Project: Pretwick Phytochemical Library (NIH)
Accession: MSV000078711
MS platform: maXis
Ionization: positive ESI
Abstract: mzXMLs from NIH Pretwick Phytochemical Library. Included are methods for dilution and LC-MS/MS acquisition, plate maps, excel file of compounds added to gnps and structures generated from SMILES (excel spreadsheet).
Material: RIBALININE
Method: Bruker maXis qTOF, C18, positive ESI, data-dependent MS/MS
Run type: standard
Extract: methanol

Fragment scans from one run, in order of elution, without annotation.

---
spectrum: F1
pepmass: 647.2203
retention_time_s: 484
mz: [121.017,137.007,167.057,167.076,177.065,213.072,278.137,298.161,303.146,376.863,536.323,586.411,590.407,645.390]
intensity: [55,100,59,82,55,90,62,69,70,50,56,76,80,80]

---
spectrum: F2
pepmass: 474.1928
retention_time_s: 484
mz: [97.026,116.053,117.069,125.067,135.048,153.009,156.971,172.115,173.114,174.127,202.235,362.232,363.217,469.297]
intensity: [22,42,24,21,22,25,22,100,23,26,24,54,32,21]

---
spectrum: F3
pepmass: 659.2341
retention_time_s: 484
mz: [260.123,269.149,353.204,357.245,374.154,382.276,465.332,471.094,487.304,547.328,577.443,599.433,600.440,601.427]
intensity: [31,100,52,33,34,30,60,32,36,48,45,93,43,34]

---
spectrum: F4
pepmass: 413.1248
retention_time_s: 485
mz: [95.087,113.068,117.988,128.106,160.020,171.016,176.140,182.179,189.017,190.017,243.888,301.143,302.144,371.155]
intensity: [26,28,25,29,35,30,28,30,28,28,29,100,52,26]

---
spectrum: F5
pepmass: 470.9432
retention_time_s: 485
mz: [95.087,116.053,117.056,136.117,142.934,169.907,172.115,173.117,250.112,347.369,361.191,362.230,377.779,468.392]
intensity: [12,27,13,13,15,13,100,26,13,13,14,31,12,17]

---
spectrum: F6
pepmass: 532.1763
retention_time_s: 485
mz: [95.085,128.957,166.089,169.051,211.147,242.116,362.191,362.331,366.138,488.315,495.299,529.357,530.357,530.449]
intensity: [43,45,58,45,72,51,54,46,51,57,100,46,46,51]

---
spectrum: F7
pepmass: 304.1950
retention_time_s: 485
mz: [131.001,133.980,148.052,212.239,213.243,214.236]
intensity: [35,66,59,100,51,73]

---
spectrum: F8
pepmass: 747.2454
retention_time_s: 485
mz: [205.085,251.089,269.098,295.157,687.487,693.346,694.349,709.375,710.376,711.377,744.459,744.546,745.469,745.496]
intensity: [11,19,10,8,9,19,14,100,55,16,8,8,13,12]

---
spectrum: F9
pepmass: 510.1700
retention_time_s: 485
mz: [102.092,116.057,122.099,123.097,142.991,193.033,255.969,259.122,286.032,301.148,373.163,422.266,507.349,508.349]
intensity: [51,47,79,43,43,41,45,42,41,44,50,42,41,100]

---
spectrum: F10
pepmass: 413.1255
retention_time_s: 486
mz: [116.051,118.088,128.007,145.021,171.007,172.007,189.017,207.023,264.128,272.953,301.140,302.137,330.125,371.186]
intensity: [24,17,18,21,27,15,100,18,20,17,68,36,15,16]

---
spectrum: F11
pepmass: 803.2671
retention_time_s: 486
mz: [171.005,189.015,301.139,302.144,413.265,414.268,415.268]
intensity: [2,4,15,4,100,31,3]

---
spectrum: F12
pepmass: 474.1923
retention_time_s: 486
mz: [113.948,116.054,153.048,172.115,173.039,173.118,230.092,248.086,249.071,289.113,305.131,337.393,361.194,472.330]
intensity: [18,64,18,100,17,17,20,30,33,20,30,18,47,33]

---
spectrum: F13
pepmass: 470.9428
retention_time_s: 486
mz: [116.052,117.056,128.138,137.007,172.117,173.121,174.109,210.108,227.197,250.081,286.038,360.206,361.197,362.224]
intensity: [49,14,14,14,100,26,12,14,14,13,19,16,17,33]

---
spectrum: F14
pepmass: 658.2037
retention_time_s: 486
mz: [201.128,219.137,228.136,246.147,256.133,274.143,292.153,374.154,426.259,486.279,487.298,546.299,598.405,599.412]
intensity: [27,32,55,57,33,54,100,40,29,51,27,45,55,57]

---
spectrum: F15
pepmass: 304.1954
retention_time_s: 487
mz: [139.100,158.092,183.091,205.263,208.915,212.234,212.901,213.258,244.118,274.158,282.027,302.275]
intensity: [29,24,25,12,28,100,7,24,18,30,14,15]

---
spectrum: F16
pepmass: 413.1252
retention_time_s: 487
mz: [124.059,165.090,171.003,176.061,189.012,190.014,213.066,246.981,248.984,301.139,335.171,371.159,397.282,411.372]
intensity: [23,29,83,26,76,20,29,21,23,100,25,21,21,27]

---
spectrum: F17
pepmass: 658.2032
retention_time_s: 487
mz: [201.128,228.137,246.150,247.149,256.132,274.144,292.152,310.163,314.135,374.157,426.256,486.281,598.407,599.406]
intensity: [28,34,65,32,24,100,89,25,42,31,38,38,69,33]

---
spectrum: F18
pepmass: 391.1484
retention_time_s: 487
mz: [121.025,122.030,122.103,123.006,125.866,140.982,149.022,150.029,167.034,204.087,212.837,227.999,266.959,279.163]
intensity: [11,8,10,8,10,10,100,23,10,9,9,10,10,15]

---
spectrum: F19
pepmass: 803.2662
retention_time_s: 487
mz: [160.058,171.005,257.178,301.137,310.174,391.169,411.966,413.269,414.268,604.481,605.479,745.487,799.585,801.490]
intensity: [8,7,8,22,8,7,8,100,38,8,8,8,8,16]

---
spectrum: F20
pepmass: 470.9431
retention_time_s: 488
mz: [116.055,117.056,172.116,173.118,268.033,269.025,282.278,286.028,305.130,325.207,414.276,433.294,469.343,469.385]
intensity: [98,14,100,20,16,16,18,14,25,18,17,15,26,18]

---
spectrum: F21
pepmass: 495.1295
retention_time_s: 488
mz: [124.088,139.079,155.007,277.208,285.016,286.136,287.822,304.098,369.363,380.205,412.973,432.797,493.227,493.333]
intensity: [84,62,70,73,79,59,80,73,71,62,82,100,62,71]

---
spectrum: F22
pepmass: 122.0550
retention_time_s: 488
mz: [103.955,104.052,106.066,107.072,120.079]
intensity: [31,24,45,100,59]

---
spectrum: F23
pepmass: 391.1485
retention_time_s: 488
mz: [121.028,149.023,150.023,165.085,167.025,185.154,220.170,229.046,230.059,260.119,279.156,316.289,389.241,389.403]
intensity: [11,100,13,11,20,14,12,14,10,12,20,10,12,16]

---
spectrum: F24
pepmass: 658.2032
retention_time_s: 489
mz: [201.128,219.139,228.138,246.151,247.146,256.137,274.144,292.153,293.156,310.162,314.130,486.278,598.404,599.409]
intensity: [28,23,59,58,35,29,44,100,33,41,35,51,74,38]

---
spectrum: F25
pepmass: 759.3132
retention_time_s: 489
mz: [201.031,239.091,244.252,279.160,316.148,332.259,391.283,392.282,393.288,412.245,485.333,588.359,757.444,757.510]
intensity: [3,3,3,6,3,3,100,26,5,3,3,3,4,28]

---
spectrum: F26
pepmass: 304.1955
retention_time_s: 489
mz: [150.848,152.906,208.110,212.234,213.244,241.089,272.145,287.134,304.192]
intensity: [39,33,43,100,37,22,35,27,55]

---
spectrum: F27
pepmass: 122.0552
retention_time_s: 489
mz: [96.938,106.066,107.075,107.885]
intensity: [6,100,60,41]

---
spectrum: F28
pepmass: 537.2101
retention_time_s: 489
mz: [112.046,130.024,140.069,192.135,250.021,255.285,264.144,268.174,369.191,371.159,391.283,484.225,534.339,535.318]
intensity: [96,94,82,72,74,86,88,86,100,76,86,72,74,76]

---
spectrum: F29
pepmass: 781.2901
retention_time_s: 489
mz: [189.014,201.088,220.131,231.087,267.087,301.131,391.281,392.276,413.265,414.267,777.565,778.533,778.576,779.495]
intensity: [21,26,25,21,21,29,51,30,100,44,21,23,31,30]

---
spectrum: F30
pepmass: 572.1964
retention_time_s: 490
mz: [174.128,175.111,202.122,220.133,230.116,248.128,249.133,266.138,288.122,400.245,460.264,461.272,512.370,513.370]
intensity: [22,35,62,22,29,100,22,56,20,73,80,26,62,26]

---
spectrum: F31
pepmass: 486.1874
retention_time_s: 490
mz: [150.074,160.076,178.090,262.105,286.012,288.194,297.743,301.073,340.688,374.232,375.240,376.802,483.306,483.998]
intensity: [13,12,14,42,13,18,12,14,13,100,23,11,17,13]

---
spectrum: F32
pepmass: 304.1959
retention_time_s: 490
mz: [128.885,149.037,174.028,212.239,213.237,271.043,290.167,304.196]
intensity: [10,5,46,100,38,40,43,42]

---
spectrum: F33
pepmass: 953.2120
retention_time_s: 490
mz: [107.048,149.061,163.112,164.120,205.125,415.178,471.241,563.222,564.231,619.285,620.288,675.355,676.360,731.419]
intensity: [19,37,83,18,32,27,31,44,23,100,33,61,26,68]

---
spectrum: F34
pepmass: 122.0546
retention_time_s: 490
mz: [106.068,107.072,108.073]
intensity: [87,100,21]

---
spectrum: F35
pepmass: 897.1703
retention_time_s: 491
mz: [107.048,149.061,163.109,219.174,415.166,471.236,486.356,563.228,564.231,565.229,619.294,620.298,675.349,676.355]
intensity: [49,20,100,36,21,21,21,64,41,31,37,39,68,35]

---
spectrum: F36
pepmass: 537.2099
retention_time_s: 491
mz: [129.983,158.960,199.089,222.120,230.111,250.173,325.969,329.088,364.772,369.298,377.796,394.309,436.291,534.335]
intensity: [76,80,71,75,100,86,73,71,61,73,69,61,66,80]

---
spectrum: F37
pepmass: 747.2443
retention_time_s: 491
mz: [187.072,205.087,227.138,251.092,269.098,379.219,575.360,685.472,693.344,709.381,710.380,711.371,744.529,745.507]
intensity: [8,13,9,17,11,8,10,18,33,100,40,28,11,10]

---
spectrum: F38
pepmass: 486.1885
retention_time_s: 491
mz: [131.048,262.105,273.178,281.020,284.812,300.973,348.314,358.943,374.231,375.236,376.232,458.066,462.935,478.793]
intensity: [5,23,5,5,5,7,5,5,100,18,7,5,5,5]

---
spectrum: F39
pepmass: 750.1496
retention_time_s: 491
mz: [205.089,233.080,251.090,252.102,693.348,694.355,695.351,709.381,710.385,711.379,712.380,714.475,747.495,748.523]
intensity: [6,5,5,6,18,9,8,100,26,37,14,4,13,10]

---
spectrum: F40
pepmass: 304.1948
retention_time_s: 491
mz: [118.956,212.238,219.070,259.110,273.701,289.148,302.183]
intensity: [3,100,17,25,15,18,18]

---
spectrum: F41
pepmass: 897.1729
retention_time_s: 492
mz: [107.049,149.059,163.112,217.106,219.180,415.173,563.228,564.237,565.239,619.280,621.297,675.354,676.354,731.390]
intensity: [58,29,59,27,27,21,100,38,23,44,31,46,29,20]

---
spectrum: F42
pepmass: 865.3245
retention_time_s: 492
mz: [102.094,149.042,208.105,209.080,223.059,235.178,263.104,271.165,285.956,321.269,363.292,764.625,806.583,863.575]
intensity: [80,68,72,85,69,92,68,72,74,83,69,72,71,100]

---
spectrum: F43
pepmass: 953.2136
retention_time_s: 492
mz: [107.046,163.113,201.094,415.182,486.347,487.365,563.232,564.231,619.288,620.293,675.355,676.356,731.414,732.420]
intensity: [17,77,18,29,37,17,100,44,58,34,42,21,30,31]

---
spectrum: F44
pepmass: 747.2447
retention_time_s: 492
mz: [233.084,251.093,269.105,463.226,653.322,687.470,693.348,695.349,709.382,710.386,711.379,744.517,745.499,745.534]
intensity: [10,27,17,9,14,9,22,14,100,41,20,10,19,9]

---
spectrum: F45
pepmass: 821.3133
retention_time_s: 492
mz: [137.053,271.148,282.148,323.098,373.164,385.166,460.395,504.265,582.673,634.174,658.220,750.705,818.591,819.502]
intensity: [66,66,60,100,66,71,81,60,79,60,100,81,69,79]

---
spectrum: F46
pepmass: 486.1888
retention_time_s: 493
mz: [127.070,140.143,158.171,172.133,184.192,219.863,224.867,262.101,263.106,317.318,374.229,375.236,474.890,483.361]
intensity: [5,5,5,5,6,7,5,8,8,5,100,16,5,5]

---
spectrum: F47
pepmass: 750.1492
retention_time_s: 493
mz: [177.090,251.094,269.102,387.212,575.346,693.349,694.362,695.343,709.381,710.383,711.379,712.380,747.504,748.501]
intensity: [8,11,7,6,6,15,9,6,100,55,67,18,14,17]

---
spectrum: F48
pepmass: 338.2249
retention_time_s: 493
mz: [109.100,111.084,123.115,132.881,142.124,167.142,195.194,200.197,206.106,224.128,254.254,256.257,271.044,282.275]
intensity: [100,79,85,68,74,72,60,47,75,51,92,87,81,72]

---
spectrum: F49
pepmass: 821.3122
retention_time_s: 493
mz: [207.033,252.088,370.152,385.167,399.313,474.283,534.327,590.438,679.696,719.479,736.507,741.962,757.493,796.238]
intensity: [76,72,78,80,80,85,85,76,78,85,100,94,87,85]

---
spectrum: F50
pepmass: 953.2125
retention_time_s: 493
mz: [107.050,149.058,163.113,164.114,205.124,415.184,563.226,564.230,619.290,620.298,675.356,676.352,731.418,732.426]
intensity: [23,30,70,18,22,23,100,35,40,25,35,18,20,22]

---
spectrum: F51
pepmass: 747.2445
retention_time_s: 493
mz: [177.090,187.077,205.087,251.090,269.106,487.172,679.456,687.477,693.348,694.348,709.379,710.381,711.382,745.543]
intensity: [6,8,11,10,7,6,7,6,14,11,100,37,13,9]

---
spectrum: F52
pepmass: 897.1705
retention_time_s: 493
mz: [107.048,149.061,159.081,163.111,231.106,415.167,471.251,563.226,564.233,565.235,619.294,620.300,621.291,675.345]
intensity: [50,39,31,100,24,40,27,39,29,23,57,29,23,40]

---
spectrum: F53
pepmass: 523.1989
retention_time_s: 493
mz: [184.893,185.025,200.876,253.030,266.281,268.292,270.330,280.256,283.256,298.362,389.298,433.739,475.737,521.328]
intensity: [42,42,50,44,47,56,51,47,67,49,61,51,54,100]

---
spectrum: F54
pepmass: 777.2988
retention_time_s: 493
mz: [117.093,211.090,222.082,249.079,267.085,310.147,378.125,397.867,461.374,534.083,537.312,636.477,676.307,775.530]
intensity: [34,40,46,62,76,33,36,36,36,33,34,34,36,100]

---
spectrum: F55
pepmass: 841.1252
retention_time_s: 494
mz: [107.049,150.062,164.115,219.176,286.868,297.115,487.336,563.230,564.246,619.294,676.377,711.280,837.586,838.579]
intensity: [85,47,43,100,44,48,49,82,56,43,53,71,52,49]

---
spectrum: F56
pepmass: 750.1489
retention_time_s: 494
mz: [233.081,251.088,269.101,333.067,653.324,693.345,694.350,695.344,709.379,710.383,711.380,712.379,747.495,748.510]
intensity: [8,9,7,6,6,25,10,12,100,49,59,25,10,10]

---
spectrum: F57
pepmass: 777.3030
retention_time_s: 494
mz: [129.985,145.960,181.053,187.120,221.078,237.086,249.068,341.144,664.461,669.748,711.360,716.534,769.790,775.538]
intensity: [35,37,40,31,41,31,35,38,33,37,32,37,33,100]

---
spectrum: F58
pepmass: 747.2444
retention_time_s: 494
mz: [189.091,233.085,251.093,269.102,403.212,687.473,693.345,694.350,695.353,709.379,710.382,711.382,744.531,745.541]
intensity: [6,9,10,8,6,8,22,6,8,100,36,19,7,6]

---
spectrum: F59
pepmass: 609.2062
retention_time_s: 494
mz: [111.061,148.062,190.126,203.988,238.117,257.102,258.162,283.255,311.283,322.162,336.180,351.254,485.588,606.403]
intensity: [48,46,81,42,47,50,51,46,43,100,64,49,47,62]

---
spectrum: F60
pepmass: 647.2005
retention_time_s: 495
mz: [137.005,139.009,153.002,155.015,175.109,235.136,243.937,263.123,281.141,391.303,492.331,537.339,587.425,645.485]
intensity: [41,52,75,46,41,66,42,43,100,48,46,61,41,60]
